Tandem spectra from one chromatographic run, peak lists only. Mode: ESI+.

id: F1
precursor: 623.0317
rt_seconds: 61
Mass, norm. int.
331.9549, 133
393.9702, 249
413.9788, 128
415.9720, 177
455.9866, 212
475.9930, 211
477.9886, 417
540.0058, 999
558.0157, 354
623.0313, 916

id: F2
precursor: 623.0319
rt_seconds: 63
Mass, norm. int.
393.9698, 237
413.9766, 160
415.9735, 140
455.9862, 212
475.9935, 240
477.9900, 376
540.0057, 983
541.0085, 116
558.0172, 331
623.0314, 999

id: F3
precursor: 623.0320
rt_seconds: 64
Mass, norm. int.
393.9707, 241
413.9760, 143
415.9727, 142
455.9886, 206
475.9933, 229
477.9897, 398
540.0060, 999
541.0107, 130
558.0169, 358
623.0316, 930

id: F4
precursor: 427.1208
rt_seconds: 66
Mass, norm. int.
123.0799, 70
137.0663, 77
153.0145, 123
175.0761, 100
234.9877, 121
265.1366, 95
279.0566, 68
322.0650, 83
335.0701, 74
427.1208, 999

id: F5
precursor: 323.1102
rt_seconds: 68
Mass, norm. int.
123.0452, 80
143.0336, 117
143.1398, 75
145.0286, 73
151.0449, 75
153.0190, 999
251.1729, 81
263.1368, 75
303.3166, 78
323.1115, 155

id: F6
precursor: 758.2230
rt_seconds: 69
Mass, norm. int.
167.0558, 457
225.0449, 342
239.0945, 569
281.0500, 237
299.0618, 999
300.0624, 205
301.0635, 252
355.0700, 313
359.0302, 671
415.0293, 276

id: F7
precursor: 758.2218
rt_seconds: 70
Mass, norm. int.
167.0563, 501
225.0430, 289
239.0954, 460
281.0509, 254
299.0616, 999
300.0622, 172
355.0697, 335
359.0267, 562
415.0378, 260
503.1111, 234

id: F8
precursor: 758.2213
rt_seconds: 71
Mass, norm. int.
167.0555, 526
225.0433, 471
239.0933, 493
285.0136, 219
299.0610, 999
300.0611, 207
355.0692, 356
359.0296, 574
360.0249, 177
415.0337, 194

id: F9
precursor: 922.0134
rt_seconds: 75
Mass, norm. int.
163.0355, 119
273.0355, 60
301.1372, 81
303.1162, 61
303.1454, 94
335.1027, 58
467.1907, 65
470.0027, 62
518.0276, 62
922.0143, 999

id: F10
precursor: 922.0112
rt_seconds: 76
Mass, norm. int.
163.0402, 109
199.0677, 79
239.0974, 81
249.0836, 59
301.1255, 66
309.0332, 67
377.0803, 66
463.0483, 96
547.1324, 70
922.0041, 999

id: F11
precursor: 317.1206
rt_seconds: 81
Mass, norm. int.
111.0503, 63
127.0409, 102
143.0274, 59
153.0174, 999
176.0900, 64
195.0359, 59
224.9382, 59
242.9611, 99
315.1452, 88
317.1198, 183

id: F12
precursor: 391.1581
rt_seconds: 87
Mass, norm. int.
147.0437, 123
149.0230, 224
161.0096, 98
163.0391, 112
165.1280, 89
178.0492, 73
209.1139, 84
371.1561, 74
389.1766, 596
391.1567, 999

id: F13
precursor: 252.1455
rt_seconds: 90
Mass, norm. int.
122.9761, 66
136.0632, 999
137.0643, 76
151.0383, 260
178.1336, 128
179.0342, 329
191.0306, 103
207.0294, 350
234.1392, 96
235.0221, 131

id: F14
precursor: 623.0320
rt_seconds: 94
Mass, norm. int.
331.9533, 119
393.9705, 223
413.9767, 135
415.9726, 146
455.9877, 214
475.9943, 238
477.9892, 371
540.0062, 999
558.0159, 332
623.0322, 864

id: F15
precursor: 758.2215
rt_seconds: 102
Mass, norm. int.
167.0544, 475
225.0414, 385
239.0972, 521
281.0518, 220
299.0638, 999
300.0629, 313
355.0691, 340
359.0296, 609
360.0317, 274
415.0342, 277

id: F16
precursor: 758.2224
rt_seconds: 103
Mass, norm. int.
167.0574, 397
225.0440, 239
239.0966, 539
285.0073, 202
299.0613, 999
300.0626, 443
355.0688, 279
359.0291, 490
360.0259, 219
415.0364, 237

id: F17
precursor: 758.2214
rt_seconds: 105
Mass, norm. int.
167.0546, 312
225.0426, 275
239.0944, 433
299.0612, 999
300.0615, 205
301.0577, 198
355.0676, 159
359.0308, 454
360.0300, 174
415.0373, 247

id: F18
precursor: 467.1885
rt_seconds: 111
Mass, norm. int.
143.0314, 43
147.0444, 49
153.0187, 999
231.0643, 197
259.0600, 141
277.0355, 50
287.0504, 65
467.1884, 364

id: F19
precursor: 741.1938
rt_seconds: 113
Mass, norm. int.
167.0574, 554
225.0437, 386
239.0954, 395
285.0140, 277
299.0625, 999
300.0676, 221
355.0710, 246
359.0310, 628
360.0309, 314
415.0374, 370

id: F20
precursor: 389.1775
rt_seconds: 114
Mass, norm. int.
147.0458, 103
149.0244, 107
149.0936, 76
163.0390, 79
181.0505, 82
191.0415, 76
209.1178, 76
227.1275, 110
387.1613, 197
389.1772, 999

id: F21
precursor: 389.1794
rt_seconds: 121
Mass, norm. int.
140.0464, 66
147.0456, 61
163.0372, 70
177.0532, 65
181.0481, 154
209.1169, 107
227.1223, 82
281.1116, 57
387.1590, 213
389.1799, 999

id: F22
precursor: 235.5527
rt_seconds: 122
Mass, norm. int.
131.0498, 80
133.0709, 74
135.0452, 140
136.0629, 247
144.9943, 71
163.0409, 999
179.0226, 73
207.0205, 104
217.1065, 83
231.0137, 94

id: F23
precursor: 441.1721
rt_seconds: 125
Mass, norm. int.
127.0407, 184
143.0369, 53
153.0172, 308
163.0422, 143
237.0083, 68
256.9724, 55
282.9351, 64
352.1147, 54
355.0398, 53
441.1724, 999

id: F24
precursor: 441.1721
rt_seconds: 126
Mass, norm. int.
98.9704, 83
127.0392, 113
153.0157, 168
163.0919, 68
219.0125, 78
241.0759, 105
265.0383, 77
279.1163, 112
293.1103, 66
441.1742, 999

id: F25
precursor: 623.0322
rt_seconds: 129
Mass, norm. int.
393.9701, 235
413.9762, 151
415.9727, 139
455.9863, 200
475.9936, 230
477.9895, 414
540.0048, 999
541.0083, 125
558.0168, 344
623.0319, 936

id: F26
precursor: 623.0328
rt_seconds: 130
Mass, norm. int.
331.9537, 143
393.9708, 207
413.9775, 141
415.9731, 137
455.9875, 195
475.9931, 231
477.9895, 387
540.0063, 999
558.0172, 351
623.0309, 935

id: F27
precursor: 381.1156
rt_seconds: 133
Mass, norm. int.
119.0878, 33
127.0730, 34
153.0192, 121
158.9954, 32
212.0806, 44
213.0471, 34
291.1569, 33
298.3080, 36
319.0459, 38
381.1138, 999

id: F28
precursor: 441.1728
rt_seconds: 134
Mass, norm. int.
153.0175, 113
154.0203, 22
185.0458, 60
192.9809, 19
201.0338, 34
204.0741, 46
259.0811, 22
279.1213, 41
366.1346, 55
441.1723, 999

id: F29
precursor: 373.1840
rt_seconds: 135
Mass, norm. int.
119.0478, 88
147.0428, 350
166.0726, 75
181.0476, 146
203.0531, 208
209.0440, 116
242.9554, 79
285.0088, 85
371.1667, 360
373.1855, 999

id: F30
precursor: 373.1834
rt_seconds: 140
Mass, norm. int.
131.0547, 47
153.0200, 76
163.0395, 82
181.0497, 316
193.1170, 57
201.0398, 63
203.0528, 205
209.0501, 77
371.1664, 186
373.1838, 999

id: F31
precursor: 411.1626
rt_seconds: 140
Mass, norm. int.
119.0840, 128
175.1467, 152
203.0540, 999
204.0579, 115
231.0974, 155
232.1035, 104
246.0510, 104
247.0540, 145
253.0330, 111
411.1604, 888

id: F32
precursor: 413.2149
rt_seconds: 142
Mass, norm. int.
153.0156, 45
203.0548, 240
204.0579, 52
207.0272, 128
231.1023, 40
235.0242, 122
250.0998, 39
253.0348, 334
411.1649, 188
413.2129, 999

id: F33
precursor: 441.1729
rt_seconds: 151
Mass, norm. int.
127.0404, 82
153.0189, 204
185.0392, 79
201.0330, 22
202.0449, 26
204.0739, 96
259.0717, 27
277.0320, 38
279.1227, 48
441.1724, 999

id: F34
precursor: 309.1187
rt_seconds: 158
Mass, norm. int.
121.1007, 77
147.0665, 84
151.0383, 72
179.0354, 156
193.0134, 124
217.0167, 313
221.0091, 999
222.0112, 293
246.1860, 64
264.0155, 72

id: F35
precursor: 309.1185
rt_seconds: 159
Mass, norm. int.
111.0429, 80
153.0229, 92
179.0333, 138
193.0180, 76
217.0147, 209
219.0262, 87
221.0081, 999
235.0197, 75
247.0255, 75
249.0059, 80

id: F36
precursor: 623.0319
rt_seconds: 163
Mass, norm. int.
393.9696, 177
413.9757, 126
415.9717, 127
455.9865, 174
475.9928, 217
477.9882, 363
540.0056, 954
541.0079, 120
558.0162, 306
623.0316, 999

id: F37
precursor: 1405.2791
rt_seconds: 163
Mass, norm. int.
153.0185, 375
299.0762, 207
469.0970, 999
470.1004, 237
471.1035, 46

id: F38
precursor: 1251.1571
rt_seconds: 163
Mass, norm. int.
277.0342, 291
278.0371, 48
303.0132, 394
304.0186, 61
321.0251, 41
337.0188, 218
463.0501, 112
783.0655, 999
784.0695, 359
785.0730, 134

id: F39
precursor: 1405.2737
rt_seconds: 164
Mass, norm. int.
153.0184, 340
299.0760, 214
469.0970, 999
470.1010, 221
471.1029, 42

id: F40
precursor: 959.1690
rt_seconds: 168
Mass, norm. int.
153.0189, 109
488.0725, 49
491.0786, 999
492.0809, 204
493.0846, 42

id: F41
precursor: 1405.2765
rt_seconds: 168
Mass, norm. int.
153.0182, 337
299.0759, 188
469.0972, 999
470.1006, 214
471.1032, 43

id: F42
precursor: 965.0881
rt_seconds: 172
Mass, norm. int.
153.0186, 381
261.0393, 251
303.0127, 223
337.0175, 450
427.0290, 429
453.0093, 999
454.0142, 226
463.0495, 175
471.0233, 211
485.0355, 602

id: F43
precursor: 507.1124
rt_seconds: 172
Mass, norm. int.
135.0440, 124
145.0277, 93
153.0188, 412
154.0222, 43
163.0391, 999
164.0407, 87
309.0614, 59
505.2185, 43

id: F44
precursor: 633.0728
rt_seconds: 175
Mass, norm. int.
127.0404, 51
153.0183, 999
154.0211, 69
219.0332, 44
235.0227, 80
298.0660, 46
319.0111, 80
337.0158, 122
463.0530, 122
633.0676, 84

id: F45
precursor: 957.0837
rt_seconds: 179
Mass, norm. int.
153.0192, 416
193.0122, 151
221.0080, 282
277.0345, 999
278.0367, 166
303.0134, 206
337.0188, 425
449.0326, 100
477.0306, 207
957.0803, 309

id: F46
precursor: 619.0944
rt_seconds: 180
Mass, norm. int.
153.0183, 999
154.0212, 76
303.0510, 110
393.9691, 82
415.9709, 56
455.9863, 91
475.9924, 96
477.9904, 164
540.0051, 420
558.0139, 129

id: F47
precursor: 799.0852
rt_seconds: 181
Mass, norm. int.
235.0234, 219
275.0185, 139
277.0344, 999
278.0381, 135
303.0136, 715
304.0166, 129
319.0084, 159
337.0188, 597
338.0215, 90
351.0341, 150

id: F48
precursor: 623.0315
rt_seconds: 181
Mass, norm. int.
153.0183, 999
393.9702, 141
413.9760, 86
415.9721, 79
455.9864, 117
475.9933, 134
477.9884, 250
540.0056, 606
558.0165, 207
623.0308, 626

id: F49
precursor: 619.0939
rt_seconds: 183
Mass, norm. int.
153.0182, 999
303.0504, 74
393.9700, 85
413.9770, 69
415.9727, 60
455.9869, 84
475.9926, 99
477.9877, 173
540.0061, 445
558.0160, 160

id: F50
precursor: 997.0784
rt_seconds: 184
Mass, norm. int.
302.0043, 335
303.0148, 579
319.0087, 252
337.0186, 999
410.9959, 243
438.9933, 476
463.0488, 364
484.9996, 458
491.0439, 807
997.0747, 668

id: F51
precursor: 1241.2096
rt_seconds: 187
Mass, norm. int.
153.0184, 999
299.0750, 154
305.0291, 858
306.0330, 140
451.0860, 236
452.0866, 68
603.0947, 66
621.1097, 272
622.0301, 140
622.1107, 74

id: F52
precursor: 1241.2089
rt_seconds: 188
Mass, norm. int.
153.0184, 928
154.0214, 85
299.0759, 162
305.0290, 999
306.0327, 152
451.0859, 271
469.0984, 71
621.1072, 232
622.0281, 106
622.1111, 83

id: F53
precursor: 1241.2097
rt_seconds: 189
Mass, norm. int.
153.0183, 871
299.0754, 114
305.0290, 999
306.0320, 148
451.0865, 231
469.0972, 60
603.0960, 75
621.1076, 211
622.0290, 113
622.1104, 74

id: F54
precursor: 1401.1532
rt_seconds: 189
Mass, norm. int.
153.0181, 45
319.0092, 71
337.0182, 263
338.0238, 53
763.0416, 83
781.0499, 999
782.0536, 364
783.0585, 117

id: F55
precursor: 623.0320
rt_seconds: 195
Mass, norm. int.
393.9698, 211
413.9753, 121
415.9711, 135
455.9869, 170
475.9932, 202
477.9890, 345
540.0052, 989
541.0096, 113
558.0170, 326
623.0314, 999

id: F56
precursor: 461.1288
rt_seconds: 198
Mass, norm. int.
119.0829, 89
132.1026, 92
133.1041, 175
147.0475, 116
151.0724, 146
153.0186, 999
154.0221, 145
219.1024, 87
458.2413, 239
459.2451, 203

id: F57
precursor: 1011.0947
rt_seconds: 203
Mass, norm. int.
302.0042, 585
303.0125, 702
337.0184, 599
351.0335, 858
383.0018, 448
410.9993, 457
438.9915, 922
491.0452, 999
499.0129, 573
1011.0904, 712

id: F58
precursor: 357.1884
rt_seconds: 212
Mass, norm. int.
153.0193, 311
161.0955, 105
167.0693, 80
189.0864, 79
264.0741, 90
283.0983, 93
307.0987, 93
325.1677, 187
326.1645, 108
357.1884, 999

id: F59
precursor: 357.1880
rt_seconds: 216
Mass, norm. int.
107.0843, 43
168.0997, 48
216.1206, 39
279.0950, 39
281.0817, 39
314.1162, 42
325.1071, 39
325.1620, 589
326.1580, 70
357.1886, 999

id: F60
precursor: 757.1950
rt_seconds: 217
Mass, norm. int.
153.0176, 250
167.0547, 80
239.0970, 120
299.0626, 264
359.0268, 116
360.0287, 73
415.0369, 104
439.2287, 89
459.1277, 76
757.1938, 999

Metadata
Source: Acer (maple)
Instrument: maXis
Material: maple leaves
Method: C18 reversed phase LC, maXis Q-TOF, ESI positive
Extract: dichloromethane-methanol (2:1)
Title: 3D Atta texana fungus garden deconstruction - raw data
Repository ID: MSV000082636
